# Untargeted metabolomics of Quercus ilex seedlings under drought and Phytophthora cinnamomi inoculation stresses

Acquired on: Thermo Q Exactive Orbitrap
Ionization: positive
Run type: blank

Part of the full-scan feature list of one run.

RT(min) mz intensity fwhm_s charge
14.23 184.9692 2.3e5 54 -
14.23 217.1064 2.2e5 7 -
14.23 163.9870 2.1e5 2 -
14.23 173.9920 3.2e5 34 -
14.23 170.9136 2.7e5 56 -
14.23 116.9660 2.2e5 29 -
14.25 86.9925 2.2e5 33 -
14.27 201.0018 2.1e5 34 -
14.28 105.9346 3.2e5 43 -
14.28 117.9344 2.4e5 53 -
14.30 153.9556 9.5e5 36 -
14.30 125.9608 3.9e5 39 -
14.30 217.1064 2.2e5 6 -
14.30 134.9866 2.9e5 32 -
14.30 181.9504 2.7e5 31 -
14.31 163.9400 7.6e5 33 -
14.32 233.9218 4.0e5 46 -
14.32 106.9917 2.3e5 40 -
14.33 91.9553 2.2e5 45 -
14.34 123.9452 2.7e5 42 -
14.34 135.9452 1.6e6 36 -
14.34 152.9971 2.5e5 49 -
14.35 202.9634 3.1e5 36 -
14.37 112.9760 2.3e5 24 -
14.45 217.1061 2.1e5 15 -
14.47 184.9885 2.3e5 10 -
14.52 163.9827 2.2e5 4 -
14.57 163.9828 2.5e5 12 -
14.61 134.9962 1.3e6 3 -
14.63 134.9962 1.4e6 2 -
14.66 134.9962 1.4e6 2 -
14.66 143.9966 6.2e5 28 -
14.66 165.0755 2.4e5 16 -
14.69 163.9874 2.4e5 21 -
14.73 134.9962 1.5e6 3 -
14.73 143.9966 6.1e5 5 -
14.73 163.9833 2.5e5 12 -
14.74 184.9885 2.5e5 17 -
14.76 134.9962 1.5e6 10 -
14.80 165.0754 3.1e5 10 -
14.84 143.9966 6.3e5 3 -
14.92 143.9966 6.6e5 4 -
14.92 163.9873 2.7e5 10 -
14.92 197.0064 2.1e5 15 -
14.95 163.9873 2.2e5 3 -
